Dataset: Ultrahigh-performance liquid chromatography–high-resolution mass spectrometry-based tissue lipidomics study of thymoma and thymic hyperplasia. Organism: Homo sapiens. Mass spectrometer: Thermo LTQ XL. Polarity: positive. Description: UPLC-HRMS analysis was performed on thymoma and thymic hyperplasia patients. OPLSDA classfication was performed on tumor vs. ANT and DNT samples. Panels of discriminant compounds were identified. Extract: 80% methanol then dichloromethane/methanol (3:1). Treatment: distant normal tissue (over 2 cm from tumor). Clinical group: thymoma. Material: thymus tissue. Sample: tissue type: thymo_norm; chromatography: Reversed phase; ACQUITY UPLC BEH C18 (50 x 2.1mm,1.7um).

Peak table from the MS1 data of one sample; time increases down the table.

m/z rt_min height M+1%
343.196 0.50 1.4e4 -
316.186 0.50 1.3e4 -
855.456 0.50 1.3e4 -
263.123 0.50 1.2e4 -
444.243 0.50 1.2e4 -
262.139 0.50 1.0e4 -
251.138 0.50 9.9e3 -
317.182 0.50 9.2e3 -
203.138 0.52 3.2e4 -
176.128 0.52 2.9e4 -
247.165 0.52 2.8e4 -
198.678 0.52 2.7e4 -
481.258 0.52 1.9e4 -
175.107 0.52 1.7e4 -
222.096 0.52 1.6e4 -
332.093 0.52 1.6e4 -
103.799 0.52 1.2e4 -
349.182 0.53 6.3e4 -
520.329 0.53 5.9e4 31
196.786 0.53 5.7e4 -
158.964 0.53 5.5e4 -
393.207 0.53 5.4e4 -
564.355 0.53 4.1e4 -
301.958 0.53 3.2e4 -
176.091 0.53 3.2e4 -
437.233 0.53 3.1e4 -
352.185 0.53 3.0e4 -
198.683 0.53 2.6e4 -
164.920 0.53 2.4e4 -
276.118 0.53 2.3e4 -
239.148 0.53 2.3e4 -
118.122 0.53 1.9e4 -
196.868 0.53 1.2e4 -
315.417 0.53 1.2e4 -
626.322 0.53 1.0e4 -
266.159 0.55 6.4e4 -
196.783 0.55 4.5e4 -
174.038 0.55 3.5e4 -
198.681 0.55 3.3e4 -
182.009 0.55 3.1e4 -
290.170 0.55 3.0e4 -
608.382 0.55 2.0e4 -
283.174 0.55 1.7e4 -
113.774 0.55 1.4e4 -
217.154 0.55 1.4e4 -
256.010 0.55 1.4e4 -
206.045 0.55 1.2e4 -
201.090 0.55 1.2e4 -
104.415 0.55 1.1e4 -
134.080 0.55 9.8e3 -
283.741 0.56 4.7e4 -
136.059 0.56 4.6e4 -
216.062 0.56 3.9e4 -
183.964 0.56 3.5e4 -
324.128 0.56 3.3e4 -
292.180 0.56 2.8e4 -
180.101 0.56 2.4e4 -
262.237 0.56 2.4e4 -
372.925 0.56 2.3e4 -
202.143 0.56 2.2e4 -
198.685 0.56 2.2e4 -
344.232 0.56 2.2e4 -
233.149 0.56 2.1e4 -
340.156 0.56 2.0e4 -
114.065 0.56 2.0e4 -
177.053 0.56 1.7e4 -
965.954 0.56 1.6e4 -
136.066 0.56 1.4e4 -
216.159 0.56 1.4e4 -
241.490 0.56 1.3e4 -
260.123 0.56 1.3e4 -
236.149 0.56 1.3e4 -
196.706 0.56 1.2e4 -
260.053 0.56 1.0e4 -
275.211 0.57 3.5e4 -
199.143 0.57 2.9e4 -
794.712 0.57 2.3e4 -
188.127 0.57 2.0e4 -
618.214 0.57 1.6e4 -
101.072 0.57 1.2e4 -
196.787 0.59 4.5e4 -
367.969 0.59 4.2e4 -
116.070 0.59 3.5e4 -
482.962 0.59 3.3e4 -
597.955 0.59 3.2e4 -
429.315 0.59 2.2e4 -
166.086 0.59 2.1e4 -
137.058 0.59 2.1e4 -
198.676 0.59 2.0e4 -
217.939 0.59 1.8e4 -
435.222 0.59 1.8e4 -
712.950 0.59 1.7e4 -
244.190 0.59 1.6e4 -
198.673 0.59 1.6e4 -
172.132 0.59 1.5e4 -
487.916 0.59 1.5e4 -
292.047 0.59 1.3e4 -
237.946 0.59 1.3e4 -
170.092 0.59 1.2e4 -
162.112 0.59 1.2e4 -
110.059 0.59 1.1e4 -
850.126 0.59 1.1e4 -
947.903 0.59 1.1e4 -
259.114 0.59 1.0e4 -
158.117 0.59 9.6e3 -
273.493 0.60 4.0e4 -
228.195 0.60 3.6e4 -
266.160 0.60 3.4e4 -
135.023 0.60 2.9e4 -
230.174 0.60 2.2e4 -
250.017 0.62 3.4e4 -
437.191 0.62 2.4e4 -
593.000 0.63 4.6e4 -
224.107 0.63 3.8e4 -
130.064 0.63 3.6e4 -
494.250 0.63 3.1e4 -
707.993 0.63 3.0e4 -
104.070 0.63 2.5e4 -
937.979 0.63 2.3e4 -
850.467 0.63 1.5e4 -
108.080 0.63 1.2e4 -
708.005 0.63 1.0e4 -
845.787 0.63 1.0e4 -
161.128 0.63 9.5e3 -
192.138 0.63 8.6e3 -
847.442 0.63 8.3e3 -
1142.271 0.63 6.5e3 -
177.127 0.65 4.8e4 -
478.006 0.65 4.2e4 -
488.297 0.65 2.4e4 34
232.990 0.65 2.3e4 -
258.206 0.65 1.6e4 -
310.237 0.65 1.3e4 -
644.449 0.65 1.3e4 -
478.319 0.65 1.1e4 -
594.995 0.65 1.1e4 -
479.322 0.65 1.0e4 -
369.946 0.65 1.0e4 -
286.237 0.65 9.9e3 -
360.273 0.65 9.3e3 -
196.790 0.66 2.5e4 -
437.173 0.66 2.5e4 -
846.449 0.66 1.6e4 -
244.263 0.66 1.6e4 -
850.789 0.66 1.6e4 -
274.710 0.66 1.4e4 -
269.165 0.66 1.4e4 -
362.288 0.66 1.0e4 -
108.060 0.66 9.3e3 -
706.343 0.66 8.3e3 -
275.283 0.68 4.8e4 -
432.223 0.68 4.5e4 -
274.255 0.68 4.4e4 -
304.299 0.68 3.2e4 -
437.311 0.68 2.5e4 -
855.134 0.68 1.1e4 -
286.310 0.69 6.5e4 16
371.256 0.69 5.7e4 15
288.289 0.69 2.7e4 -
530.230 0.69 1.5e4 -
133.030 0.69 1.3e4 -
851.124 0.69 1.1e4 -
330.262 0.69 1.1e4 -
460.286 0.69 8.0e3 -
256.263 0.71 6.1e4 -
294.242 0.71 3.4e4 -
951.562 0.71 2.6e4 -
312.252 0.71 1.2e4 -
439.189 0.71 1.2e4 -
316.284 0.71 1.1e4 -
528.823 0.71 9.9e3 -
358.040 0.71 8.9e3 -
301.215 0.71 6.5e3 -
214.252 0.71 6.2e3 -
907.537 0.72 2.9e4 53
863.510 0.72 2.9e4 43
819.483 0.72 2.2e4 62
122.096 0.72 2.0e4 -
328.247 0.72 2.0e4 -
714.405 0.72 1.6e4 -
850.456 0.72 1.4e4 -
311.221 0.72 1.3e4 -
758.431 0.72 1.1e4 -
292.226 0.72 8.6e3 -
104.124 0.72 7.8e3 -
309.205 0.72 7.7e3 -
855.457 0.72 6.7e3 -
180.101 0.72 5.6e3 -
678.953 0.72 5.6e3 -
332.118 0.74 3.1e4 -
390.356 0.74 2.2e4 -
280.247 0.74 1.8e4 -
590.899 0.74 1.5e4 -
775.458 0.74 1.2e4 -
670.380 0.74 1.2e4 -
294.206 0.74 1.2e4 -
461.311 0.74 1.1e4 -
300.253 0.74 1.1e4 -
293.210 0.74 1.0e4 -
451.326 0.74 1.0e4 -
